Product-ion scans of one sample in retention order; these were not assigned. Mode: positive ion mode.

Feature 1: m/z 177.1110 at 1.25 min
<moz>97.991 101.003 106.999 107.989 116.005 117.003 118.001 125.009 137.000 137.995 146.006 147.004</moz>
<intensity>111 441 281 83 1000 55 86 276 140 44 488 87</intensity>

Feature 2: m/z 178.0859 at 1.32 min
<moz>97.994 101.004 102.009 107.000 107.997 116.004 121.064 125.012 135.041 137.000 146.007 147.005 159.008 178.085</moz>
<intensity>165 438 117 262 104 1000 110 210 55 173 378 105 77 161</intensity>

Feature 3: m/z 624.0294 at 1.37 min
<moz>131.958 331.952 351.958 393.970 415.969 433.986 455.990 457.979 477.987 493.988 540.004 558.018 622.029 624.037</moz>
<intensity>66 133 73 105 81 75 74 61 85 68 130 100 1000 60</intensity>

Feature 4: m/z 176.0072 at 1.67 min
<moz>97.993 101.001 107.000 107.996 108.991 109.989 116.005 117.004 125.010 137.002 146.006 147.005 148.004 151.969</moz>
<intensity>190 72 237 77 59 74 1000 66 222 134 594 109 58 57</intensity>

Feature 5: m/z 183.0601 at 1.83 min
<moz>105.978 114.985 115.980 116.907 123.991 134.920 135.922 144.986 149.942 150.949 152.929 153.940 167.952 168.962</moz>
<intensity>123 196 93 556 489 1000 97 89 111 107 157 97 176 123</intensity>

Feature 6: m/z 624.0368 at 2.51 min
<moz>170.974 290.927 311.951 331.951 351.963 393.970 415.975 455.979 475.993 477.990 540.005 558.018 622.028 622.130</moz>
<intensity>52 55 52 82 55 117 118 93 83 115 151 109 1000 84</intensity>

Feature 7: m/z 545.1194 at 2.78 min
<moz>171.010 172.080 190.021 195.006 212.032 213.044 238.010 311.099 337.079 357.103 383.083 400.048 543.284 545.118</moz>
<intensity>63 235 93 98 524 67 250 142 118 246 112 67 70 1000</intensity>

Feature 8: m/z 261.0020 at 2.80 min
<moz>140.043 141.053 155.072 179.056 181.074 182.083 183.086 185.114 186.119 197.070 219.100 220.103 235.072 261.001</moz>
<intensity>45 73 45 57 108 641 127 952 146 114 135 40 36 1000</intensity>

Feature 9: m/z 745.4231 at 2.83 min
<moz>114.128 115.131 128.072 160.135 182.152 207.113 208.096 225.117 341.279 359.147 377.154 379.189 385.141 745.422</moz>
<intensity>890 59 84 80 60 64 79 39 79 90 57 46 51 1000</intensity>

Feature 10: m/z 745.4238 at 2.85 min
<moz>114.127 115.130 128.070 160.132 161.139 207.112 208.096 225.125 335.176 359.146 381.225 382.195 391.213 745.423</moz>
<intensity>1000 108 81 112 32 94 108 32 49 53 34 31 34 991</intensity>

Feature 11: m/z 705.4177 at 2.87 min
<moz>114.128 115.131 160.133 207.112 207.143 208.099 294.140 319.137 341.280 705.418</moz>
<intensity>1000 69 103 77 31 50 37 33 38 613</intensity>

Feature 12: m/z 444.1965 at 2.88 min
<moz>118.064 121.065 152.048 155.083 224.110 259.113 302.098 390.213 408.215 409.223 412.164 426.187 428.186 444.196</moz>
<intensity>79 77 64 67 127 65 72 118 140 77 92 100 84 1000</intensity>

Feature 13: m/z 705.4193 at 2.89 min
<moz>114.128 115.131 128.070 160.133 207.113 208.097 319.140 337.158 341.276 705.419</moz>
<intensity>834 79 59 128 65 54 53 26 41 1000</intensity>

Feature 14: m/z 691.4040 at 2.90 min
<moz>100.111 114.125 128.072 129.069 207.112 208.099 209.099 209.134 242.175 257.125 327.261 337.150 433.220 691.403</moz>
<intensity>260 67 42 43 140 134 42 62 67 204 64 47 52 1000</intensity>

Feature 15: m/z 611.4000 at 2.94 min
<moz>114.126 115.129 128.071 160.130 175.147 200.159 208.098 225.122 226.124 484.341 507.462 525.459 609.384 611.400</moz>
<intensity>579 42 43 72 43 49 55 59 34 38 35 31 209 1000</intensity>

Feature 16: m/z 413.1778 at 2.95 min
<moz>105.069 107.048 107.088 123.079 135.083 147.112 159.113 166.069 197.124 392.223 393.227 410.235 411.240 413.176</moz>
<intensity>100 69 57 73 59 68 64 58 73 55 74 108 76 1000</intensity>

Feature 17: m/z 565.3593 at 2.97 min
<moz>100.112 128.070 182.154 194.080 207.114 208.096 209.099 225.123 228.159 313.248 341.243 363.065 438.295 565.360</moz>
<intensity>211 213 50 36 147 363 39 59 138 32 57 69 31 1000</intensity>

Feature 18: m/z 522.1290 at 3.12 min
<moz>137.058 138.037 172.080 195.005 212.032 238.013 337.085 357.104 378.247 379.253 463.147 520.279 520.337 522.128</moz>
<intensity>73 240 140 234 229 76 81 87 166 75 127 63 63 1000</intensity>

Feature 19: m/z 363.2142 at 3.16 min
<moz>155.085 159.083 191.107 197.094 199.047 213.093 257.136 283.112 298.231 315.123 317.147 361.163 361.238 363.214</moz>
<intensity>76 77 70 66 80 77 75 83 72 96 128 64 102 1000</intensity>

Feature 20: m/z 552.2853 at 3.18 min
<moz>114.125 170.153 189.166 192.103 198.150 291.147 293.142 345.183 346.191 355.144 356.144 357.144 488.287 552.282</moz>
<intensity>91 223 96 137 169 443 167 613 124 1000 186 298 127 411</intensity>

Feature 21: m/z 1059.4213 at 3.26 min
<moz>181.133 538.202 545.693 615.382 616.375 703.488 969.356 1013.386 1015.397 1017.487 1041.404 1042.411 1057.419 1059.423</moz>
<intensity>67 61 50 60 50 43 65 62 88 43 57 50 1000 981</intensity>

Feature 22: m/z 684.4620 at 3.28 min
<moz>100.112 130.085 143.089 146.117 242.173 277.161 327.265 355.256 377.228 412.280 531.352 559.343 579.372 684.454</moz>
<intensity>1000 175 128 160 184 119 278 188 120 211 189 387 113 266</intensity>

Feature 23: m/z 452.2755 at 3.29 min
<moz>98.061 111.044 128.069 180.099 200.165 201.165 207.113 208.096 209.102 225.122 226.127 228.160 325.209 452.276</moz>
<intensity>119 168 629 149 482 113 881 1000 149 708 92 166 90 571</intensity>

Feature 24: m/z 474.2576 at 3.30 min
<moz>111.985 114.109 133.103 150.089 188.058 197.039 234.137 241.026 310.237 347.186 360.188 440.207 457.240 474.256</moz>
<intensity>106 102 76 128 130 162 88 73 229 76 110 94 100 1000</intensity>

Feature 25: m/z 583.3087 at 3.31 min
<moz>222.147 250.130 299.133 309.001 331.187 356.157 357.156 366.137 426.235 427.239 469.242 479.228 581.218 583.311</moz>
<intensity>65 45 115 38 38 63 29 37 136 43 83 74 39 1000</intensity>

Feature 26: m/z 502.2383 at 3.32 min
<moz>150.091 151.093 170.095 188.048 215.117 280.162 282.240 399.700 400.202 400.701 413.694 467.203 487.246 502.235</moz>
<intensity>1000 139 490 180 170 167 155 510 241 278 109 208 154 196</intensity>

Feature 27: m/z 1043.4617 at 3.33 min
<moz>181.133 209.131 229.999 509.228 522.726 530.219 540.717 559.246 584.307 660.294 721.288 926.381 928.385 1043.462</moz>
<intensity>37 36 33 47 30 56 32 45 30 30 33 33 29 1000</intensity>

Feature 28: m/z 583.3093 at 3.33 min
<moz>145.103 242.151 299.139 356.157 426.230 427.244 469.249 479.223 480.217 580.387 581.308 583.309</moz>
<intensity>64 40 69 71 93 66 60 129 130 81 58 1000</intensity>

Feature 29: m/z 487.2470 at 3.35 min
<moz>95.088 109.099 123.114 187.999 264.229 280.227 282.243 283.245 300.253 338.271 451.232 469.235 470.242 487.247</moz>
<intensity>76 62 117 122 105 126 1000 226 231 64 65 534 117 98</intensity>

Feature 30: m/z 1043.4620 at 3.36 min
<moz>153.138 167.082 181.133 209.129 228.001 268.128 292.164 387.093 419.231 437.241 464.117 466.119 1031.444 1043.458</moz>
<intensity>186 122 508 523 600 264 108 149 104 194 652 103 1000 193</intensity>

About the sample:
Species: Cyanobacteria
Acquired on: maXis
Study: Cyanobacteria Plate 32 33 34
